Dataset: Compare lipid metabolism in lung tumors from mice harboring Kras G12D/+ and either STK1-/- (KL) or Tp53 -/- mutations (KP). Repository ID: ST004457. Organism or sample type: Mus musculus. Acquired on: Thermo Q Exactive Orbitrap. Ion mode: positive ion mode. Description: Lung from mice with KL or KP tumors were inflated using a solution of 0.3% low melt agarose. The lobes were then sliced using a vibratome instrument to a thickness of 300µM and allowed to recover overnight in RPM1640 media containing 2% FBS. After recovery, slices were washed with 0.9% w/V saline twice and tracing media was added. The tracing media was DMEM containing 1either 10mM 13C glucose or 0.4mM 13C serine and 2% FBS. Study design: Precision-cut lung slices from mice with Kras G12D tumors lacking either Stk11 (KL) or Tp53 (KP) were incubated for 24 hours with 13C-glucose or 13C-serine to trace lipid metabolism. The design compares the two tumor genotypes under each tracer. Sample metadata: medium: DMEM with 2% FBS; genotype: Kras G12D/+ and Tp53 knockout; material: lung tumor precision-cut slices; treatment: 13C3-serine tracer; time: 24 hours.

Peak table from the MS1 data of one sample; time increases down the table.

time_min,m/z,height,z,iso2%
7.21,402.357,5.9e5,1,-
7.23,454.292,4.9e6,1,4
7.23,582.376,2.5e6,1,5
7.23,676.416,1.1e6,1,8
7.23,674.437,7.4e5,1,-
7.23,476.274,7.0e5,1,-
7.23,741.514,5.8e5,1,-
7.24,568.360,3.3e6,1,5
7.24,719.533,1.5e6,1,9
7.24,590.342,7.0e5,1,-
7.24,634.368,2.1e6,1,-
7.24,664.418,6.2e5,1,-
7.25,648.384,3.3e6,1,6
7.25,351.229,2.5e6,1,-
7.25,421.339,1.1e6,1,-
7.25,381.335,8.9e5,1,-
7.25,296.294,6.5e5,1,-
7.25,329.247,5.5e5,1,-
7.27,258.279,8.7e5,1,-
7.28,623.316,2.8e6,1,5
7.28,380.337,1.7e6,-,-
7.28,417.336,1.6e6,1,-
7.28,363.310,1.6e6,1,-
7.28,336.326,1.0e6,1,-
7.28,616.358,7.9e5,1,-
7.29,570.355,2.1e6,1,7
7.29,341.304,1.8e6,1,-
7.30,708.480,7.8e5,1,-
7.30,730.464,7.3e5,1,-
7.30,403.320,5.5e5,1,-
7.31,608.391,5.3e6,1,-
7.31,678.434,6.4e5,-,-
7.33,610.407,5.2e6,1,6
7.33,600.324,5.7e5,-,-
7.34,444.368,1.8e6,1,-
7.35,478.328,1.2e6,1,9
7.36,534.295,3.8e6,1,6
7.36,555.387,2.2e6,-,-
7.36,515.313,9.9e5,2,-
7.37,529.323,2.1e6,1,-
7.37,404.315,7.9e5,1,-
7.38,322.274,9.7e5,1,-
7.38,528.308,1.6e6,1,8
7.38,327.229,6.9e5,-,-
7.39,546.355,2.9e6,1,6
7.39,319.284,2.0e6,1,-
7.39,682.428,9.3e5,1,-
7.39,556.391,5.9e5,-,-
7.40,315.174,3.9e6,1,-
7.40,624.413,1.3e6,-,-
7.40,336.310,8.5e5,1,-
7.40,310.352,7.1e5,-,-
7.42,336.326,2.7e6,1,-
7.42,676.415,2.2e6,1,7
7.42,495.309,6.5e5,-,-
7.43,309.349,3.3e6,-,-
7.43,513.318,7.7e5,1,-
7.44,475.297,2.3e6,1,10
7.45,476.274,3.2e6,1,5
7.45,285.242,1.1e6,1,-
7.45,492.324,9.6e5,1,-
7.45,436.282,7.5e5,1,-
7.45,303.253,5.8e5,1,-
7.45,638.439,4.1e6,1,9
7.45,624.422,2.3e6,1,9
7.45,680.449,1.6e6,1,13
7.45,302.305,8.6e5,1,-
7.45,660.421,7.4e5,-,-
7.45,506.360,5.5e5,1,-
7.45,504.344,5.2e5,1,-
7.46,620.392,1.1e6,1,-
7.47,644.389,9.1e5,-,-
7.47,490.374,7.3e5,1,-
7.48,504.308,1.3e6,1,8
7.48,706.465,7.5e5,1,-
7.48,495.329,5.2e5,-,-
7.49,409.331,1.7e6,1,-
7.49,423.346,7.5e5,1,-
7.49,339.289,6.0e5,-,-
7.50,360.362,1.7e6,1,-
7.52,275.258,1.7e6,1,-
7.52,690.431,1.5e6,1,7
7.53,399.310,2.5e6,1,4
7.54,439.303,1.8e6,1,-
7.54,434.347,1.8e6,-,-
7.54,433.331,7.1e5,1,-
7.56,462.297,9.5e5,1,-
7.57,352.320,4.3e6,1,2
7.57,529.399,7.9e5,1,-
7.57,482.405,6.4e5,1,-
7.57,374.302,6.0e5,1,-
7.58,572.370,7.4e5,1,-
7.58,340.321,5.5e5,1,-
7.58,716.447,2.2e6,1,9
7.59,560.311,5.5e5,1,-
7.60,660.420,5.4e6,1,8
7.60,515.387,5.3e6,1,4
7.60,414.357,2.2e6,1,3
7.60,537.368,7.9e5,-,-
7.60,624.387,7.7e5,1,-
7.61,435.346,2.6e6,1,4
7.61,477.393,1.2e6,1,-
7.61,646.407,6.8e5,1,-
7.62,457.328,3.5e6,1,4
7.63,381.315,6.4e5,1,-
7.64,399.325,3.2e6,1,4
7.64,379.237,1.2e6,1,-
7.65,578.381,7.5e5,1,-
7.65,303.231,5.5e5,-,-
7.65,255.232,5.2e5,1,-
7.65,362.211,5.2e5,1,-
7.66,348.289,1.3e6,1,-
7.66,438.378,6.4e5,-,-
7.66,357.347,5.5e5,1,-
7.66,360.352,5.3e5,-,-
7.67,530.323,8.8e5,1,-
7.67,422.310,6.0e5,1,-
7.67,741.513,5.2e5,1,-
7.68,353.245,7.1e5,1,-
7.68,587.355,6.8e5,1,-
7.68,504.389,6.0e5,1,-
7.68,511.358,5.4e5,-,-
7.69,502.290,3.7e6,1,4
7.69,452.373,3.0e6,1,4
7.69,688.498,2.0e6,1,11
7.69,693.454,1.5e6,-,-
7.69,720.420,9.0e5,1,10
7.69,509.344,7.7e5,-,-
7.69,548.370,6.2e5,1,-
7.69,365.277,5.8e5,-,-
7.69,349.258,5.2e5,-,-
7.70,453.318,1.1e6,1,-
7.70,413.326,9.0e5,1,-
7.71,473.339,2.2e6,1,-
7.71,566.381,1.9e6,1,-
7.71,658.404,1.1e6,1,-
7.71,676.416,7.2e5,1,-
7.71,344.261,7.1e5,1,-
7.72,672.420,4.3e6,1,9
7.72,602.370,2.1e6,1,7
7.72,642.363,7.9e5,-,-
7.72,594.376,1.5e6,1,-
7.72,620.380,1.1e6,1,-
7.72,634.405,9.3e5,1,-
7.73,301.211,1.8e6,1,9
7.73,536.334,5.9e5,1,-
7.74,580.397,3.1e6,1,5
7.74,439.377,6.1e5,1,-
7.75,351.250,1.6e6,1,-
7.76,329.268,1.5e6,1,-
7.76,317.247,1.0e6,1,-
7.76,269.247,9.3e5,1,-
7.76,594.353,5.9e5,1,-
7.76,311.258,5.8e5,-,-
7.77,572.371,2.3e6,1,6
7.79,358.295,6.5e5,1,-
7.79,628.499,6.3e5,1,-
7.80,545.360,1.8e6,1,5
7.81,518.300,5.4e5,1,-
7.82,504.342,5.0e6,1,3
7.82,514.380,1.5e6,-,-
7.82,532.337,1.3e6,1,-
7.82,389.268,8.0e5,1,-
7.82,553.342,5.4e5,-,-
7.85,556.396,5.9e5,1,-
7.86,514.355,1.8e6,-,-
7.86,554.347,1.0e6,1,-
7.86,530.324,2.9e6,1,-
7.86,532.365,2.3e6,1,5
7.86,327.231,1.0e6,1,-
7.86,360.352,7.2e5,1,-
7.88,523.360,3.0e6,1,6
7.88,280.263,9.0e5,1,-
7.88,584.472,7.1e5,1,8
7.89,518.405,3.5e6,1,6
7.90,548.371,3.5e6,1,5
7.90,552.365,1.6e6,1,6
7.90,608.428,1.2e6,-,-
7.90,350.326,5.2e5,1,-
7.91,495.321,1.2e6,1,-
7.91,468.308,1.0e6,1,-
7.91,570.352,6.0e5,1,-
7.91,333.299,5.6e5,1,-
7.93,462.295,1.6e6,1,-
7.93,460.279,5.3e6,1,2
7.93,313.273,1.2e6,1,-
7.93,355.283,8.6e5,1,-
7.93,652.418,8.0e5,1,13
7.94,466.389,6.9e5,1,-
7.94,482.261,5.2e5,-,-
7.95,379.284,1.4e6,1,-
7.95,428.373,1.2e6,1,-
7.96,305.247,9.8e5,1,-
7.96,662.438,7.9e5,1,-
7.97,401.266,6.2e5,1,-
7.99,540.447,8.6e5,1,-
7.99,327.227,6.9e5,1,-
7.99,506.324,6.4e5,1,-
8.00,354.336,7.3e5,1,-
8.00,255.232,6.9e5,1,-
